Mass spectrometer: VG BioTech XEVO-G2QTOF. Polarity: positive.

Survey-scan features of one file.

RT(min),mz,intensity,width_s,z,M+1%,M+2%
12.79,252.462,3.6e2,1,-,-,-
12.79,273.895,3.4e2,1,-,-,-
12.79,132.035,3.4e2,3,-,-,-
12.79,137.963,9.0e2,2,-,-,-
12.79,220.540,7.8e2,1,-,-,-
12.79,153.959,6.0e2,2,-,-,-
12.79,180.946,5.5e2,1,-,-,-
12.79,236.957,4.4e2,1,-,-,-
12.79,95.044,3.9e2,1,-,-,-
12.79,259.940,3.8e2,1,-,-,-
12.79,136.063,3.6e2,1,-,-,-
12.79,138.982,3.6e2,1,-,-,-
12.79,257.940,3.4e2,1,-,-,-
12.79,190.977,6.9e2,2,-,-,-
12.79,445.060,4.3e2,1,-,-,-
12.79,129.514,4.1e2,2,-,-,-
12.79,330.893,3.7e2,1,-,-,-
12.79,265.890,3.6e2,1,-,-,-
12.79,174.954,3.5e2,1,-,-,-
12.79,295.876,3.3e2,1,-,-,-
12.79,148.060,8.4e2,3,-,-,-
12.79,125.971,7.6e2,1,-,-,-
12.79,92.503,6.4e2,2,-,-,-
12.79,89.008,5.0e2,2,-,-,-
12.79,226.017,3.8e2,1,-,-,-
12.80,98.961,6.4e2,2,-,-,-
12.80,332.920,5.5e2,2,-,-,-
12.80,165.985,5.2e2,3,-,-,-
12.80,113.518,5.1e2,1,-,-,-
12.80,334.913,4.3e2,1,-,-,-
12.80,272.009,4.2e2,1,-,-,-
12.80,233.977,4.0e2,1,-,-,-
12.80,154.990,3.2e2,1,-,-,-
12.80,143.981,8.2e2,2,-,-,-
12.80,182.022,6.3e2,1,-,-,-
12.80,231.976,5.9e2,1,-,-,-
12.80,138.978,4.3e2,2,-,-,-
12.80,147.951,4.0e2,1,-,-,-
12.80,202.997,3.7e2,1,-,-,-
12.80,180.005,7.0e2,1,-,-,-
12.80,332.907,4.8e2,1,-,-,-
12.80,304.900,4.5e2,1,-,-,-
12.80,183.991,3.7e2,1,-,-,-
12.80,204.965,3.5e2,1,-,-,-
12.80,291.975,3.5e2,1,-,-,-
12.80,99.512,9.3e2,3,-,-,-
12.80,99.969,8.4e2,2,-,-,-
12.80,167.013,7.1e2,2,-,-,-
12.80,100.509,5.0e2,2,-,-,-
12.80,243.884,4.9e2,2,-,-,-
12.80,128.949,4.8e2,0,-,-,-
12.80,92.005,4.5e2,2,-,-,-
12.80,98.964,3.9e2,1,-,-,-
12.80,108.022,3.2e2,1,-,-,-
12.80,158.002,4.7e2,1,-,-,-
12.80,291.979,3.6e2,2,-,-,-
12.81,284.911,8.2e2,1,-,-,-
12.81,117.959,6.6e2,2,-,-,-
12.81,258.910,4.9e2,2,-,-,-
12.81,174.958,4.9e2,1,-,-,-
12.81,141.959,9.2e2,2,-,-,-
12.81,180.009,4.3e2,1,-,-,-
12.81,128.952,4.3e2,1,-,-,-
12.81,226.012,3.7e2,2,-,-,-
12.81,125.985,6.0e2,2,-,-,-
12.81,100.511,5.8e2,3,-,-,-
12.81,160.982,4.9e2,3,-,-,-
12.81,251.135,4.2e2,1,-,-,-
12.82,203.970,4.3e2,2,-,-,-
12.82,138.980,4.0e2,1,-,-,-
12.82,125.988,3.4e2,1,-,-,-
12.82,256.918,8.3e2,1,-,-,-
12.82,102.034,6.5e2,3,-,-,-
12.82,174.956,4.6e2,1,-,-,-
12.82,196.994,4.3e2,1,-,-,-
12.83,183.974,3.7e2,1,-,-,-
12.83,183.970,5.3e2,2,-,-,-
12.83,178.989,7.3e2,2,-,-,-
12.83,302.895,4.9e2,1,-,-,-
12.83,289.983,3.6e2,1,-,-,-
12.84,187.982,5.3e2,1,-,-,-
12.84,181.989,4.0e2,1,-,-,-
12.84,144.985,3.8e2,2,-,-,-
12.84,242.984,3.4e2,3,1,23,-
12.84,137.965,4.1e2,2,-,-,-
12.84,170.965,3.4e2,1,-,-,-
12.85,138.976,3.3e2,2,-,-,-
12.85,163.039,3.4e2,1,-,-,-
12.85,110.521,3.7e2,1,-,-,-
12.85,145.956,4.1e2,2,-,-,-
12.85,137.966,4.1e2,1,-,-,-
12.85,224.992,3.3e2,2,-,-,-
12.86,137.963,4.8e2,3,-,-,-
12.86,130.491,4.4e2,2,-,-,-
12.87,178.991,7.5e2,4,-,-,-
12.87,151.003,3.6e2,1,-,-,-
12.87,125.964,4.8e2,6,-,-,-
12.87,124.957,3.5e2,2,-,-,-
12.88,193.008,3.9e2,1,-,-,-
12.88,106.088,3.3e2,2,-,-,-
12.88,158.003,8.8e2,4,-,-,-
12.88,256.915,5.7e2,2,-,-,-
12.89,110.520,4.6e2,2,-,-,-
12.89,143.039,3.5e2,2,-,-,-
12.89,174.956,7.1e2,2,-,-,-
12.89,108.961,4.6e2,3,-,-,-
12.89,102.014,3.4e2,1,-,-,-
12.89,140.951,6.9e2,3,-,-,-
12.89,130.008,6.2e2,2,-,-,-
12.89,176.954,4.0e2,2,-,-,-
12.89,172.956,7.5e2,1,-,-,-
12.90,181.980,3.4e2,5,-,-,-
12.91,154.967,5.5e2,1,-,-,-
12.91,201.977,4.6e2,1,-,-,-
12.91,243.886,3.9e2,1,-,-,-
12.91,199.976,3.8e2,1,-,-,-
12.91,284.911,6.8e2,2,-,-,-
12.91,160.982,4.2e2,2,-,-,-
12.92,249.913,7.6e2,2,-,-,-
12.92,255.920,4.0e2,1,-,-,-
12.92,243.880,3.3e2,1,-,-,-
12.92,258.887,4.5e2,1,-,-,-
12.92,258.910,3.7e2,1,-,-,-
12.92,341.815,4.1e2,1,-,-,-
12.92,283.913,4.7e2,2,-,-,-
12.92,201.974,3.5e2,2,-,-,-
12.93,258.891,3.9e2,1,-,-,-
12.93,127.972,3.5e2,3,-,-,-
12.93,182.959,5.9e2,1,-,-,-
12.93,199.988,3.4e2,1,-,-,-
12.93,178.988,4.3e2,1,-,-,-
12.93,186.955,4.2e2,2,-,-,-
12.93,256.918,8.0e2,1,-,-,-
12.93,253.907,5.2e2,2,-,-,-
12.93,111.521,6.0e2,6,-,-,-
12.93,213.889,5.3e2,1,-,-,-
12.94,167.997,7.6e2,2,-,-,-
12.94,341.808,4.8e2,2,-,-,-
12.94,284.906,3.7e2,1,-,-,-
12.94,144.982,8.0e2,4,-,-,-
12.94,146.980,3.4e2,4,-,-,-
12.95,213.893,3.6e2,1,-,-,-
12.95,172.954,3.6e2,1,-,-,-
12.95,102.013,3.5e2,1,-,-,-
12.95,143.039,3.3e2,4,-,-,-
12.95,178.992,3.7e2,1,-,-,-
12.95,124.954,3.3e2,1,-,-,-
12.96,154.967,8.1e2,5,1,18,-
12.96,213.887,3.4e2,1,-,-,-
12.96,108.960,3.9e2,2,-,-,-
12.96,186.981,5.5e2,3,-,-,-
12.96,274.855,3.8e2,2,-,-,-
12.97,159.963,3.9e2,1,-,-,-
12.97,110.520,9.3e2,7,-,-,-
12.97,140.951,4.5e2,3,-,-,-
12.97,181.977,3.8e2,2,-,-,-
12.97,182.965,7.0e2,1,-,-,-
12.97,242.981,3.3e2,2,-,-,-
12.98,186.983,4.7e2,3,-,-,-
12.98,137.986,4.0e2,1,-,-,-
12.98,178.988,3.4e2,3,-,-,-
12.98,242.884,4.0e2,4,-,-,-
13.00,98.512,8.6e2,8,-,-,-
13.00,109.022,4.9e2,4,-,-,-
13.00,111.984,4.9e2,6,-,-,-
13.00,181.982,4.3e2,2,-,-,-
13.01,159.966,6.0e2,2,-,-,-
13.01,199.987,4.9e2,1,-,-,-
13.01,172.957,3.8e2,3,-,-,-
13.01,172.954,4.0e2,2,-,-,-
13.02,90.008,3.6e2,2,-,-,-
13.03,282.917,4.0e2,1,-,-,-
13.03,181.978,4.7e2,2,-,-,-
13.03,140.995,3.3e2,3,-,-,-
13.03,195.994,8.9e2,4,-,-,-
13.03,282.912,5.7e2,1,-,-,-
13.03,139.990,3.8e2,1,-,-,-
13.03,156.966,3.8e2,2,-,-,-
13.04,182.962,8.2e2,10,-,-,-
13.04,241.883,8.9e2,3,-,-,-
13.04,137.987,3.6e2,2,-,-,-
13.05,178.991,3.6e2,1,-,-,-
13.05,159.968,5.8e2,1,-,-,-
13.05,90.506,4.6e2,2,-,-,-
13.05,156.970,4.0e2,1,-,-,-
13.06,282.909,3.4e2,1,-,-,-
13.06,241.887,7.1e2,1,-,-,-
13.06,142.961,4.9e2,2,-,-,-
13.06,111.521,3.4e2,2,-,-,-
13.06,156.966,4.4e2,2,-,-,-
13.06,140.951,3.8e2,5,-,-,-
13.07,180.990,3.4e2,3,-,-,-
13.07,241.877,3.8e2,1,-,-,-
13.07,183.986,4.0e2,1,-,-,-
13.08,139.963,4.4e2,1,-,-,-
13.08,114.973,3.3e2,2,-,-,-
13.09,159.967,6.5e2,2,-,-,-
13.09,158.003,6.0e2,5,-,-,-
13.10,241.884,4.7e2,2,-,-,-
13.10,193.933,3.3e2,2,-,-,-
13.10,142.958,4.5e2,1,-,-,-
13.10,172.956,3.9e2,1,-,-,-
13.10,199.988,5.9e2,7,-,-,-
13.10,195.991,4.6e2,1,-,-,-
13.11,139.961,3.5e2,2,-,-,-
13.11,159.963,7.0e2,1,1,19,-
13.11,114.966,3.4e2,3,-,-,-
13.12,195.994,4.2e2,1,-,-,-
13.13,241.887,4.8e2,0,-,-,-
13.13,159.964,8.6e2,2,-,-,-
13.13,154.965,4.0e2,1,-,-,-
13.13,97.968,5.4e2,3,-,-,-
13.13,156.966,5.1e2,5,-,-,-
13.14,258.884,3.8e2,1,-,-,-
13.14,139.989,3.3e2,1,-,-,-
13.14,143.962,3.5e2,3,-,-,-
13.14,182.959,5.7e2,2,-,-,-
13.15,183.988,3.7e2,1,-,-,-
13.16,126.976,3.5e2,1,-,-,-
13.17,169.976,8.6e2,3,-,-,-
13.17,169.963,4.8e2,2,-,-,-
13.18,114.972,3.5e2,2,-,-,-
13.18,156.968,3.8e2,1,-,-,-
13.19,258.886,4.1e2,2,-,-,-
13.19,139.965,4.6e2,1,-,-,-
13.19,126.970,4.1e2,2,-,-,-
13.19,241.884,4.0e2,4,-,-,-
13.20,169.966,6.6e2,2,-,-,-
13.20,184.986,7.9e2,4,-,-,-
13.20,202.954,6.0e2,1,-,-,-
13.20,199.988,6.0e2,1,-,-,-
13.21,156.964,5.4e2,1,-,-,-
13.22,97.969,5.4e2,2,-,-,-
13.22,145.930,4.3e2,2,-,-,-
13.22,169.974,8.1e2,1,-,-,-
13.22,156.965,6.0e2,5,-,-,-
13.22,258.887,3.4e2,1,-,-,-
13.24,169.976,9.2e2,1,-,-,-
13.24,199.989,3.5e2,1,-,-,-
13.25,184.985,7.2e2,12,-,-,-
13.25,96.960,6.8e2,18,-,-,-
13.25,158.002,4.9e2,1,-,-,-
13.25,112.017,3.8e2,2,-,-,-
13.26,183.989,3.7e2,1,-,-,-
13.26,114.970,4.8e2,1,-,-,-
13.26,163.938,3.5e2,1,-,-,-
13.27,199.991,4.4e2,1,-,-,-
13.27,145.926,3.5e2,1,-,-,-
13.27,143.961,4.5e2,1,-,-,-
13.27,117.934,3.7e2,2,-,-,-
13.28,145.932,4.0e2,1,-,-,-
13.28,275.886,3.2e2,1,-,-,-
13.28,258.888,3.4e2,2,-,-,-
13.28,169.976,6.5e2,2,-,-,-
13.29,169.963,3.3e2,1,-,-,-
13.30,199.987,3.7e2,2,-,-,-
13.30,258.888,3.4e2,1,-,-,-
13.31,140.995,3.4e2,1,-,-,-
13.33,169.975,5.1e2,2,-,-,-
13.34,182.962,4.9e2,3,-,-,-
13.34,202.949,4.3e2,2,-,-,-
13.34,158.004,4.0e2,0,-,-,-
13.34,163.938,3.7e2,2,-,-,-
13.34,241.887,3.7e2,2,-,-,-
13.34,154.964,3.2e2,1,-,-,-
13.35,145.929,4.4e2,5,-,-,-
13.36,139.963,6.5e2,11,-,-,-
13.36,154.990,4.1e2,2,-,-,-
13.36,145.933,3.9e2,0,-,-,-
13.36,202.954,4.9e2,2,-,-,-
13.37,156.967,4.9e2,3,-,-,-
13.37,163.942,5.0e2,1,-,-,-
13.38,142.960,6.4e2,7,-,-,-
13.38,182.961,5.8e2,3,-,-,-
13.39,186.982,3.3e2,1,-,-,-
13.39,202.951,5.6e2,1,-,-,-
13.39,171.995,3.7e2,1,-,-,-
13.39,143.957,7.6e2,1,-,-,-
13.40,154.990,3.6e2,1,-,-,-
13.40,169.978,5.0e2,1,-,-,-
13.40,145.930,6.2e2,1,-,-,-
13.41,171.991,4.3e2,1,-,-,-
13.41,107.950,3.5e2,2,-,-,-
13.41,156.964,3.5e2,2,-,-,-
13.42,171.994,4.2e2,1,-,-,-
13.42,112.957,3.4e2,0,-,-,-
13.42,202.954,3.2e2,1,-,-,-
13.43,258.886,3.7e2,3,-,-,-
13.43,154.967,4.7e2,4,-,-,-
13.43,184.986,5.8e2,2,-,-,-
13.43,171.992,3.9e2,3,-,-,-
13.44,241.882,3.9e2,1,-,-,-
13.44,158.003,3.4e2,1,-,-,-
13.45,169.969,3.2e2,1,-,-,-
13.45,169.976,3.4e2,2,-,-,-
13.47,156.966,3.5e2,1,-,-,-
13.47,139.963,6.6e2,4,-,-,-
13.47,163.940,6.3e2,6,-,-,-
13.49,159.972,4.3e2,2,-,-,-
13.52,145.932,3.4e2,2,-,-,-
13.52,107.951,4.1e2,5,-,-,-
13.52,142.960,7.2e2,4,-,-,-
13.53,163.941,6.6e2,3,1,21,-
13.53,154.967,4.0e2,1,-,-,-
13.55,142.961,6.8e2,6,-,-,-
13.55,139.963,6.9e2,5,-,-,-
13.56,145.954,4.8e2,1,-,-,-
13.56,107.949,4.3e2,1,-,-,-
13.56,97.966,4.9e2,1,-,-,-
13.56,154.967,4.8e2,0,-,-,-
13.57,145.927,5.1e2,1,-,-,-
13.57,97.968,6.9e2,4,-,-,-
13.58,117.934,7.2e2,11,-,-,-
13.58,136.953,3.6e2,2,-,-,-
13.59,139.963,7.2e2,4,1,11,-
13.59,100.933,3.7e2,1,-,-,-
13.60,182.963,4.7e2,1,-,-,-
13.61,159.970,8.9e2,1,-,-,-
13.61,154.967,3.2e2,2,-,-,-
13.61,136.950,3.9e2,1,-,-,-
13.64,159.965,6.4e2,1,-,-,-
13.65,182.985,9.4e2,9,-,-,-
13.66,156.965,3.8e2,1,-,-,-
13.66,142.964,4.6e2,1,-,-,-
13.66,161.970,3.5e2,1,-,-,-
13.67,145.929,5.8e2,14,-,-,-
13.68,97.969,8.7e2,2,-,-,-
13.68,143.959,8.5e2,6,-,-,-
13.69,184.984,4.0e2,2,-,-,-
13.69,145.926,3.8e2,1,-,-,-
13.69,136.953,5.8e2,5,-,-,-
13.70,142.961,6.7e2,5,-,-,-
13.71,100.932,4.3e2,2,-,-,-
13.72,96.961,3.5e2,3,-,-,-
13.72,145.955,3.3e2,1,-,-,-
13.73,136.953,4.2e2,1,-,-,-
13.75,97.972,3.3e2,1,-,-,-
13.75,178.946,3.3e2,3,-,-,-
13.76,164.947,4.0e2,2,-,-,-
13.76,182.962,3.4e2,2,-,-,-
13.79,182.962,3.3e2,3,-,-,-
13.79,136.951,5.8e2,3,-,-,-
13.80,184.985,3.7e2,1,-,-,-
13.80,159.968,8.9e2,6,-,-,-
13.82,182.985,8.7e2,7,-,-,-
13.82,145.929,5.0e2,5,-,-,-
13.82,146.939,6.4e2,2,-,-,-
13.83,159.970,7.3e2,1,-,-,-
13.83,145.933,3.7e2,1,-,-,-
13.84,136.951,5.0e2,4,-,-,-
13.84,184.985,5.4e2,2,-,-,-
13.85,107.952,3.5e2,1,-,-,-
13.85,96.960,3.6e2,1,-,-,-
13.87,143.957,4.3e2,1,-,-,-
13.88,164.946,3.7e2,1,-,-,-
13.88,178.942,3.3e2,1,-,-,-
13.88,146.937,8.9e2,12,-,-,-
13.89,142.964,5.5e2,1,-,-,-
13.89,159.971,4.7e2,1,1,20,-
13.89,100.932,3.5e2,3,-,-,-
13.90,182.983,5.2e2,2,-,-,-
13.91,159.970,7.3e2,2,-,-,-
13.91,136.954,6.2e2,1,-,-,-
13.91,184.985,3.7e2,2,-,-,-
13.92,145.954,3.3e2,2,-,-,-
13.93,182.985,8.0e2,3,-,-,-
13.93,142.960,6.8e2,3,-,-,-
13.94,159.968,9.4e2,16,-,-,-
13.94,164.948,3.4e2,2,-,-,-
13.95,163.939,7.8e2,11,-,-,-
13.96,145.930,4.7e2,4,-,-,-
13.96,143.959,7.8e2,14,-,-,-
13.97,164.946,4.3e2,5,-,-,-
13.97,178.946,7.3e2,4,-,-,-
13.97,139.963,5.8e2,8,-,-,-
13.97,184.986,3.9e2,2,-,-,-
13.98,145.927,5.0e2,4,-,-,-
13.98,97.970,3.6e2,1,-,-,-
13.99,100.933,4.1e2,1,-,-,-
14.00,182.982,5.0e2,1,-,-,-
14.04,142.958,5.5e2,3,-,-,-
14.06,182.990,3.7e2,1,-,-,-
14.07,178.946,5.9e2,5,-,-,-
14.08,136.952,5.8e2,5,-,-,-
14.10,145.929,6.4e2,6,-,-,-
14.13,182.988,6.6e2,1,-,-,-
14.13,142.963,4.8e2,1,-,-,-
14.14,159.967,7.2e2,5,-,-,-
14.14,97.970,5.0e2,2,-,-,-
14.14,184.986,3.6e2,3,-,-,-
14.15,139.963,5.1e2,2,-,-,-
14.17,184.984,3.4e2,1,1,19,43
14.17,146.936,3.9e2,2,-,-,-
14.18,136.952,4.9e2,3,-,-,-
14.18,139.965,5.4e2,2,-,-,-
14.18,142.963,3.3e2,2,-,-,-
14.20,184.985,4.0e2,2,-,-,-
14.21,178.947,5.4e2,2,-,-,-
14.21,139.964,4.6e2,1,-,-,-
14.22,117.934,8.7e2,5,-,-,-
